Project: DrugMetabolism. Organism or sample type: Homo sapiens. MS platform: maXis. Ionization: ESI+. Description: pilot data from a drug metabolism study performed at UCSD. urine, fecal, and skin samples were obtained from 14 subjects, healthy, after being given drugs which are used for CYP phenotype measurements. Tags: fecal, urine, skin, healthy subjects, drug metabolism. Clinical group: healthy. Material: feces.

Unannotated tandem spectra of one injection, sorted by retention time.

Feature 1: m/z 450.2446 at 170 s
+, <5%: 89.056, 133.082, 144.077, 166.092, 177.108, 180.095, 188.101, 221.138, 232.132, 254.140, 327.194, 439.258, 439.755, 447.237, 448.735
++, 5-25%: 447.734, 448.231
++++, >60%: 450.244

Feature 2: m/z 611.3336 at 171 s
+, <5%: 87.042, 89.055, 133.082, 261.131, 283.151, 345.182, 471.258, 600.333, 600.829, 601.338, 608.798, 609.806
++, 5-25%: 470.265, 486.264, 608.315, 608.833, 609.318
++++, >60%: 611.330

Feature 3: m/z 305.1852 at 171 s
++, 5-25%: 138.089, 163.109, 167.062, 167.090, 168.102, 181.105, 206.080, 241.142, 245.210, 262.125, 267.002, 285.027, 287.169, 303.176
+++, 25-60%: 166.086, 245.167, 305.181
++++, >60%: 180.101

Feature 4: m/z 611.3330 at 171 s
+, <5%: 89.057, 133.086, 175.092, 177.109, 243.120, 305.157, 344.169, 471.267, 487.259, 600.839
++, 5-25%: 345.180, 470.268, 486.253, 600.338, 608.313, 608.818, 609.321
++++, >60%: 611.336

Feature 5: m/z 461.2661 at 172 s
++, 5-25%: 155.096, 221.147, 237.091, 243.148, 254.144, 276.166, 309.191, 417.241, 459.279
+++, 25-60%: 144.075, 177.112, 188.101, 210.115, 232.129, 461.262
++++, >60%: 89.055, 133.083, 166.088

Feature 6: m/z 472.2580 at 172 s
+, <5%: 89.056, 131.069, 133.086, 134.087, 166.093, 188.104, 210.116, 232.131, 254.142, 347.179, 395.150, 461.271, 461.759, 470.243, 470.747
++, 5-25%: 469.248, 469.749
++++, >60%: 472.256

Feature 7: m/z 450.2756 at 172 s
++, 5-25%: 80.051, 102.064, 125.081, 131.071, 144.077, 175.095, 199.124, 203.097, 221.139, 256.052, 374.200, 439.250, 446.162
+++, 25-60%: 124.079, 155.098, 177.111
++++, >60%: 89.055, 133.084

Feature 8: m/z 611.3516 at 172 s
++, 5-25%: 126.092, 269.137, 294.180, 351.178
+++, 25-60%: 89.054, 195.122, 272.149, 327.201, 345.182, 415.259, 470.262, 486.260, 608.815, 609.323
++++, >60%: 133.085, 177.109, 239.154, 608.322

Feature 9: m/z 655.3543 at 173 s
+, <5%: 89.055, 177.109, 239.148, 305.156, 339.112, 506.321, 525.286, 622.349, 653.852
++, 5-25%: 133.083, 337.106, 338.106, 644.353, 644.858, 652.344, 652.844, 653.349
++++, >60%: 655.349

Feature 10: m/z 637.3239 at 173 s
+, <5%: 133.083, 271.139, 337.107, 344.125, 346.179, 468.252, 513.242, 633.328
++, 5-25%: 345.176, 469.256, 470.262, 512.240, 633.839, 634.334, 634.838
+++, 25-60%: 343.165, 344.173
++++, >60%: 637.324

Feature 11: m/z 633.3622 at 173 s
++, 5-25%: 89.054, 177.111, 195.115, 219.122, 270.139, 337.102, 345.176, 375.206, 468.251, 512.238, 574.608, 631.325
+++, 25-60%: 133.084, 343.162, 469.261, 630.322, 630.830
++++, >60%: 344.172

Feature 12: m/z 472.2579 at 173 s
+, <5%: 111.070, 243.151
++, 5-25%: 89.055, 102.065, 124.078, 146.093, 155.097, 175.098, 177.087, 190.125, 199.123, 221.139, 469.250, 469.748, 470.245
+++, 25-60%: 177.112
++++, >60%: 133.085, 472.256

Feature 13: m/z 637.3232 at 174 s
+, <5%: 89.060, 133.085, 285.160, 345.174, 346.177, 470.264, 513.239, 633.348, 633.843, 633.884, 634.336, 634.861, 635.318
++, 5-25%: 343.165, 344.175, 469.261, 512.243
++++, >60%: 637.323

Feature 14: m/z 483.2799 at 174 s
++, 5-25%: 131.066, 177.110, 221.140, 265.166, 347.144, 415.190, 420.222, 444.439, 464.889, 465.224, 481.281
+++, 25-60%: 89.055, 144.075, 166.089, 188.101, 210.113, 232.128
++++, >60%: 133.084

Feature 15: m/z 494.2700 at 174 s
+, <5%: 87.041, 89.056, 133.083, 144.075, 149.056, 151.034, 166.086, 185.083, 217.103, 255.142, 337.102, 421.132, 483.290, 483.780, 492.766
++, 5-25%: 491.263, 491.767
++++, >60%: 494.270

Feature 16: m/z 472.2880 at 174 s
++, 5-25%: 80.053, 87.040, 134.085, 146.092, 197.128, 291.114, 318.094, 332.958, 373.212, 461.261, 470.752
+++, 25-60%: 89.056, 102.064, 124.076, 155.096, 177.111, 221.139
++++, >60%: 133.084

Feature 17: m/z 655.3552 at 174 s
++, 5-25%: 89.056, 133.085, 175.094, 177.111, 239.145, 287.142, 331.173, 337.101, 338.105, 360.204, 375.200, 415.258, 644.364, 644.863, 652.844, 653.348
+++, 25-60%: 652.343
++++, >60%: 655.353

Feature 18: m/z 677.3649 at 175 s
+, <5%: 89.056, 131.072, 177.109, 222.146, 305.163, 337.104, 365.140, 437.233, 481.255, 666.882, 667.371, 675.862
++, 5-25%: 133.084, 666.369, 674.356, 674.856, 675.398
++++, >60%: 677.364

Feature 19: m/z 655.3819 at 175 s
++, 5-25%: 219.122, 327.203, 349.138, 353.223, 377.212, 415.254, 459.288, 644.369, 653.349
+++, 25-60%: 89.055, 177.114, 221.135, 228.130, 652.346, 652.855
++++, >60%: 133.083, 337.106, 338.108

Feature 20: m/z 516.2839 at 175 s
+, <5%: 105.033, 133.083, 144.076, 188.101, 233.066, 254.142, 305.135, 307.107, 309.169, 421.212, 486.571, 505.292, 512.775, 514.228, 514.279
++, 5-25%: 513.269, 513.777
++++, >60%: 516.284

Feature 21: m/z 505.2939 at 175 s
++, 5-25%: 177.113, 188.102, 197.008, 221.138, 232.131, 233.077, 285.064, 296.055, 314.063
+++, 25-60%: 89.055, 133.085, 144.075, 166.090, 210.116, 267.052, 313.057, 459.137
++++, >60%: 295.048

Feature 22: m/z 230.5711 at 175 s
+, <5%: 77.036, 151.063, 212.102
++, 5-25%: 106.033, 145.016, 149.058, 150.060, 163.026, 181.036, 197.011, 207.053, 216.023, 225.065
+++, 25-60%: 160.988, 179.000, 215.021
++++, >60%: 105.030

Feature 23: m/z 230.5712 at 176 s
+, <5%: 164.032, 216.029
++, 5-25%: 106.033, 145.017, 149.058, 150.061, 160.990, 181.037, 212.098, 225.062
+++, 25-60%: 163.026, 179.001, 197.012, 207.053, 215.023
++++, >60%: 105.030

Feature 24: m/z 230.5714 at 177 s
+, <5%: 107.034, 116.983, 149.038, 206.108, 216.027
++, 5-25%: 106.034, 145.013, 149.058, 150.060, 160.990, 163.027, 178.998, 181.035, 207.053, 225.069
+++, 25-60%: 197.012, 215.025
++++, >60%: 105.030

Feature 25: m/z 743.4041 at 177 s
+, <5%: 89.055, 113.055, 243.125, 267.057, 290.117, 371.224, 525.318, 657.381, 701.261, 732.411, 732.908, 733.415
++, 5-25%: 133.084, 533.160, 740.395, 740.895, 741.392
++++, >60%: 743.403

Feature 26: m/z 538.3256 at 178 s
++, 5-25%: 90.059, 113.056, 131.067, 243.155, 265.163, 335.181, 517.939, 523.265, 523.600, 523.629, 535.305
+++, 25-60%: 102.066, 155.098, 199.126, 230.070
++++, >60%: 89.057, 133.083, 177.111

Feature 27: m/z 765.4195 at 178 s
+, <5%: 89.056, 125.059, 151.074, 175.115, 177.111, 295.190, 492.281, 510.310, 687.522, 742.403, 754.929
++, 5-25%: 133.085, 437.230, 754.429, 762.410, 762.924, 763.411
++++, >60%: 765.415

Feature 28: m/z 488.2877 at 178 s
+, <5%: 180.100, 271.106, 321.213, 453.206, 455.243
++, 5-25%: 133.081, 166.088, 178.093, 233.082, 273.098, 277.103, 284.098, 329.146, 389.043, 399.700, 437.271
++++, >60%: 196.106, 488.287

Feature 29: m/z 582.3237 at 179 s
+, <5%: 143.972, 175.096, 265.161, 561.973, 579.840
++, 5-25%: 89.055, 124.077, 146.092, 155.092, 177.110, 199.125, 221.131, 243.157, 567.289, 579.310, 580.313
+++, 25-60%: 133.084
++++, >60%: 582.323

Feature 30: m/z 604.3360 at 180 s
+, <5%: 89.054, 133.086, 166.089, 175.087, 210.116, 289.138, 310.165, 391.196, 395.157, 549.889, 593.348, 595.325, 601.322, 601.434, 601.815
++, 5-25%: 601.864, 602.355
++++, >60%: 604.336

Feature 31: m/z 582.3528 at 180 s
++, 5-25%: 107.070, 155.100, 161.119, 178.114, 243.145, 339.158, 560.332, 567.293, 579.364, 580.338, 580.817
+++, 25-60%: 124.078, 221.137, 337.111, 481.257
++++, >60%: 89.056, 133.083, 177.111

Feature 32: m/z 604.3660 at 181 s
++, 5-25%: 87.041, 102.063, 124.080, 151.094, 176.100, 265.170, 291.156, 327.202, 337.104, 353.219, 589.291, 601.864
+++, 25-60%: 89.056, 155.096, 199.125, 221.139
++++, >60%: 133.083, 177.112

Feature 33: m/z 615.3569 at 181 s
++, 5-25%: 89.057, 219.135, 254.144, 265.161, 273.168, 342.251, 593.839, 612.271
+++, 25-60%: 177.114, 188.103, 232.131, 276.155, 277.108, 612.331, 613.368
++++, >60%: 133.084, 144.074, 166.088

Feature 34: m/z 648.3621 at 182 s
+, <5%: 89.055, 166.099, 258.097, 262.121, 335.164, 342.144, 591.308, 605.152, 607.673, 609.325, 627.329, 637.366, 646.348
++, 5-25%: 338.107, 645.361, 645.888
+++, 25-60%: 337.103
++++, >60%: 648.363

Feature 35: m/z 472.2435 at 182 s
++, 5-25%: 89.055, 125.057, 168.100, 208.097, 233.076, 256.154, 261.105, 293.204, 294.099, 297.045, 348.166, 369.164, 435.072
+++, 25-60%: 304.176
++++, >60%: 180.100, 303.170, 347.162, 472.243

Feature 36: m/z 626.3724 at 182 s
+, <5%: 180.103, 243.151, 344.170, 469.254, 540.005, 594.336
++, 5-25%: 89.057, 133.085, 155.097, 177.111, 199.124, 468.252, 541.016, 559.019, 593.332, 622.026
+++, 25-60%: 624.033
++++, >60%: 623.034

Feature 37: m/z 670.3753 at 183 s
+, <5%: 131.082, 133.083, 135.050, 163.089, 177.113, 188.109, 230.142, 272.149, 315.192, 335.183, 400.244, 609.704, 633.227, 659.386, 667.374
++, 5-25%: 667.895, 668.395
++++, >60%: 670.375

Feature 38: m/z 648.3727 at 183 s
+, <5%: 87.041, 509.727, 645.878
++, 5-25%: 89.054, 102.067, 133.086, 144.073, 163.111, 177.109, 199.125, 221.135, 243.152, 338.107, 419.146, 467.283, 627.334
+++, 25-60%: 648.365
++++, >60%: 337.103

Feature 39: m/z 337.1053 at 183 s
+, <5%: 126.091, 137.082, 160.980, 208.140, 210.114, 213.090, 213.120, 238.052, 249.135, 268.097, 300.066, 325.154, 326.656, 332.207, 335.148, 335.186
++, 5-25%: 326.155
++++, >60%: 337.104

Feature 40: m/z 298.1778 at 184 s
+, <5%: 84.092, 134.094, 235.062, 271.016, 272.155
++, 5-25%: 83.082, 127.092, 166.084, 174.957, 180.101, 211.120, 230.115, 257.125, 279.181, 285.163, 296.155
+++, 25-60%: 298.179
++++, >60%: 126.088

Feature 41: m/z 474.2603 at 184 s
++, 5-25%: 89.056, 124.077, 155.066, 188.099, 189.105, 210.118, 221.135, 272.133, 293.193, 298.187, 338.083, 450.767
+++, 25-60%: 133.082, 181.103, 305.183, 326.157, 474.265
++++, >60%: 180.100

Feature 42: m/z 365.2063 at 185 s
+, <5%: 163.091, 181.105
++, 5-25%: 162.088, 222.113, 305.184, 347.197
+++, 25-60%: 180.102
++++, >60%: 240.123, 365.209

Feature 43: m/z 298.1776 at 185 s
++, 5-25%: 83.080, 97.098, 124.078, 155.066, 158.115, 194.076, 200.071, 211.070, 215.109, 226.179, 236.131, 245.119, 268.186, 285.045, 285.156
+++, 25-60%: 149.060
++++, >60%: 126.088, 298.175

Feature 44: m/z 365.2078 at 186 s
+, <5%: 126.086, 162.097, 181.101, 206.084, 222.114, 238.108, 348.198, 363.218
++, 5-25%: 180.102, 194.118, 220.099, 241.131, 305.191, 347.194, 363.170, 363.232
++++, >60%: 240.124, 365.206

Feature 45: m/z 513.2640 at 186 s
++, 5-25%: 89.056, 102.066, 105.031, 124.078, 133.081, 146.089, 168.103, 180.099, 232.128, 285.065, 388.223, 389.176, 428.118
+++, 25-60%: 177.113, 188.102, 511.281, 511.614
++++, >60%: 388.173

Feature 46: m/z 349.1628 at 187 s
+, <5%: 105.032, 112.077, 123.115, 149.059, 152.110, 201.077, 233.115, 258.163, 285.190, 302.162, 303.197, 328.044, 329.212, 347.242
++, 5-25%: 257.187, 332.190, 347.175
++++, >60%: 349.160

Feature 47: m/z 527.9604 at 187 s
++, 5-25%: 89.057, 124.077, 133.083, 144.071, 155.096, 166.088, 232.130, 250.801, 401.246, 404.264, 410.742, 472.072, 525.343
+++, 25-60%: 177.111, 210.117, 525.957, 526.284
++++, >60%: 527.956

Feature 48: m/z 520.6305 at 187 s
++, 5-25%: 117.088, 134.088, 166.095, 199.120, 210.121, 254.142, 292.144, 518.822, 518.935
+++, 25-60%: 89.057, 102.064, 124.075, 144.074, 155.095, 177.109, 221.141, 337.103
++++, >60%: 133.083

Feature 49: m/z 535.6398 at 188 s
++, 5-25%: 80.051, 102.065, 124.078, 179.104, 188.101, 199.122, 205.093, 232.149, 245.116, 263.139, 265.158, 333.065, 367.001, 533.312
+++, 25-60%: 89.055, 155.094, 177.111
++++, >60%: 133.083

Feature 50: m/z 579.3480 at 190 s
++, 5-25%: 111.071, 144.078, 145.086, 146.095, 155.098, 166.090, 178.114, 199.122, 221.135, 366.139, 577.338
+++, 25-60%: 243.151, 265.156, 309.192, 579.349
++++, >60%: 89.057, 133.084, 177.110

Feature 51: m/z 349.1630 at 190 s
+, <5%: 110.056, 145.105, 180.112, 191.973, 207.113, 210.105, 218.084, 219.069, 278.012, 294.987, 298.101, 305.105, 307.102, 312.138, 326.681, 347.116, 347.196
++++, >60%: 349.163

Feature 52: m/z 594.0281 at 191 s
++, 5-25%: 87.041, 102.065, 155.094, 180.102, 299.172, 301.189, 345.178, 470.268, 592.326
+++, 25-60%: 89.054, 146.091, 177.110, 199.124, 293.188, 300.182, 591.321
++++, >60%: 133.082, 303.085

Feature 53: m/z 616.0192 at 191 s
+++, 25-60%: 165.077, 242.140, 269.937, 274.935, 303.116, 311.145, 329.959, 529.690, 540.000
++++, >60%: 89.053, 133.084, 144.066, 166.088, 177.117, 188.101, 221.136, 393.970, 614.358

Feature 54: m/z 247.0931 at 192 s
++, 5-25%: 101.056, 166.959, 172.949, 175.013, 207.014, 216.029, 218.113
++++, >60%: 247.096

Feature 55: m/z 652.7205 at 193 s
+, <5%: 124.075, 211.119, 339.123, 383.165, 507.232, 587.281, 643.384, 649.348
++, 5-25%: 89.057, 133.082, 177.110, 221.126, 335.184, 338.108, 363.165, 418.007, 559.234
++++, >60%: 337.104

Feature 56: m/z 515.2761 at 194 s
++, 5-25%: 124.077, 125.057, 146.093, 149.058, 155.097, 177.110, 210.118, 214.106, 294.189, 329.184, 387.231, 513.238, 513.292
+++, 25-60%: 89.055, 133.084, 168.104, 515.272
++++, >60%: 293.184

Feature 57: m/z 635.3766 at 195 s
++, 5-25%: 133.105, 149.056, 184.076, 284.294, 330.151, 331.163, 333.091, 344.181, 345.152, 375.097, 444.413, 468.252, 469.244, 470.259, 511.310, 593.339
+++, 25-60%: 633.342
++++, >60%: 329.180

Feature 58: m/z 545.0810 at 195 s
++, 5-25%: 87.042, 89.055, 90.060, 146.088, 166.090, 175.098, 195.765, 221.137, 233.081, 338.114, 422.975, 507.289, 543.290
+++, 25-60%: 102.064, 124.077, 177.110
++++, >60%: 133.082, 337.104

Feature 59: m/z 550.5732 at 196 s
++, 5-25%: 80.050, 89.054, 144.076, 175.086, 177.112, 180.104, 210.112, 232.124, 233.077, 233.099, 315.161, 339.111, 398.208, 538.295
+++, 25-60%: 133.085, 188.105, 338.108
++++, >60%: 337.103

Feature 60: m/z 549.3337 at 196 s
+, <5%: 149.056, 547.356
++, 5-25%: 89.056, 133.083, 144.077, 166.087, 167.044, 177.113, 221.145, 233.079, 234.092, 329.165, 338.108, 339.115, 425.148, 461.245, 547.290
++++, >60%: 337.104
